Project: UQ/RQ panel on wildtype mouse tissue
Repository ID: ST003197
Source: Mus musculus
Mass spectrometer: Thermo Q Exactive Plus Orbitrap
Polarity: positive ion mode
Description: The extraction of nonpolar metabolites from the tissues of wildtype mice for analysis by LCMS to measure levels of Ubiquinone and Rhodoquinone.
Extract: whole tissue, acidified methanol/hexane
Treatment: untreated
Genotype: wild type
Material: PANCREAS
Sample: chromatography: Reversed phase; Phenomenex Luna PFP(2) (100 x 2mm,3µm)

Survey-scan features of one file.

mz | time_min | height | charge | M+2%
856.565 | 1.69 | 2.0e4 | - | -
907.596 | 1.69 | 1.6e4 | - | -
829.538 | 1.69 | 3.4e4 | - | -
868.496 | 1.69 | 2.2e4 | - | -
855.567 | 1.69 | 1.7e4 | - | -
854.582 | 1.70 | 3.1e4 | - | -
799.549 | 1.70 | 1.8e4 | - | -
802.533 | 1.70 | 1.7e4 | - | -
798.603 | 1.70 | 2.8e4 | - | -
846.533 | 1.70 | 1.7e4 | - | -
883.524 | 1.70 | 1.7e4 | - | -
862.525 | 1.70 | 2.7e4 | - | -
831.553 | 1.70 | 2.1e4 | - | -
943.488 | 1.70 | 2.1e4 | - | -
872.557 | 1.70 | 1.8e4 | - | -
853.521 | 1.70 | 3.2e4 | - | -
877.555 | 1.70 | 1.9e4 | - | -
775.543 | 1.71 | 2.5e4 | - | -
957.524 | 1.71 | 1.6e4 | - | -
874.500 | 1.71 | 2.4e4 | - | -
833.587 | 1.71 | 2.2e4 | - | -
856.550 | 1.71 | 2.2e4 | - | -
788.037 | 1.71 | 1.6e4 | - | -
857.531 | 1.71 | 1.5e4 | - | -
878.575 | 1.71 | 2.4e4 | - | -
944.485 | 1.71 | 2.3e4 | - | -
861.519 | 1.72 | 3.2e4 | - | -
912.553 | 1.72 | 2.3e4 | - | -
846.514 | 1.72 | 1.8e4 | - | -
876.553 | 1.73 | 3.5e4 | - | -
835.623 | 1.73 | 2.9e4 | - | -
854.586 | 1.73 | 2.7e4 | - | -
890.581 | 1.73 | 2.1e4 | - | -
894.539 | 1.73 | 2.1e4 | - | -
768.787 | 1.73 | 1.6e4 | - | -
831.561 | 1.73 | 1.7e4 | - | -
920.490 | 1.73 | 1.6e4 | - | -
844.521 | 1.73 | 3.5e4 | - | -
878.561 | 1.73 | 2.0e4 | - | -
875.510 | 1.74 | 1.9e4 | - | -
763.465 | 1.74 | 1.9e4 | - | -
722.511 | 1.74 | 1.6e4 | - | -
884.520 | 1.75 | 2.7e4 | - | -
815.555 | 1.75 | 2.4e4 | - | -
877.538 | 1.75 | 1.7e4 | - | -
851.487 | 1.75 | 1.5e4 | - | -
779.565 | 1.75 | 2.5e4 | - | -
869.501 | 1.75 | 1.6e4 | - | -
829.526 | 1.75 | 2.4e4 | - | -
926.517 | 1.76 | 4.6e4 | 1 | -
815.533 | 1.76 | 2.3e4 | - | -
901.519 | 1.76 | 1.6e4 | - | -
874.487 | 1.76 | 3.1e4 | - | -
829.518 | 1.76 | 2.6e4 | - | -
874.481 | 1.77 | 3.1e4 | - | -
890.590 | 1.77 | 2.2e4 | - | -
833.587 | 1.77 | 1.9e4 | - | -
867.522 | 1.77 | 1.6e4 | - | -
868.507 | 1.77 | 2.6e4 | - | -
850.499 | 1.77 | 2.4e4 | - | -
843.522 | 1.77 | 3.2e4 | - | -
870.555 | 1.77 | 2.9e4 | - | -
942.490 | 1.77 | 1.8e4 | - | -
872.563 | 1.78 | 1.8e4 | - | -
768.321 | 1.78 | 1.8e4 | - | -
853.507 | 1.79 | 3.1e4 | - | -
764.516 | 1.79 | 2.9e4 | - | -
833.598 | 1.79 | 2.9e4 | - | -
798.582 | 1.79 | 2.6e4 | - | -
875.510 | 1.79 | 1.9e4 | - | -
820.570 | 1.79 | 1.9e4 | - | -
871.546 | 1.79 | 1.6e4 | - | -
783.041 | 1.79 | 1.6e4 | - | -
765.533 | 1.80 | 2.0e4 | - | -
815.539 | 1.80 | 2.2e4 | - | -
903.567 | 1.81 | 1.7e4 | - | -
878.551 | 1.81 | 1.6e4 | - | -
833.598 | 1.81 | 2.8e4 | - | -
623.500 | 1.81 | 1.8e4 | - | -
844.508 | 1.82 | 2.1e4 | - | -
835.622 | 1.82 | 3.6e4 | - | -
877.553 | 1.82 | 1.8e4 | - | -
894.541 | 1.83 | 1.7e4 | - | -
907.590 | 1.83 | 1.7e4 | - | -
890.590 | 1.83 | 2.5e4 | - | -
874.484 | 1.83 | 2.5e4 | - | -
868.493 | 1.83 | 2.0e4 | - | -
862.524 | 1.83 | 1.9e4 | - | -
768.786 | 1.83 | 1.5e4 | - | -
878.571 | 1.84 | 1.8e4 | - | -
815.552 | 1.84 | 2.6e4 | - | -
854.565 | 1.84 | 1.6e4 | - | -
768.321 | 1.85 | 1.8e4 | - | -
749.519 | 1.85 | 2.8e4 | - | -
721.557 | 1.86 | 2.4e4 | - | -
861.537 | 1.86 | 2.3e4 | - | -
798.603 | 1.86 | 2.8e4 | - | -
831.555 | 1.86 | 1.8e4 | - | -
907.591 | 1.86 | 1.8e4 | - | -
704.558 | 1.87 | 2.6e4 | - | -
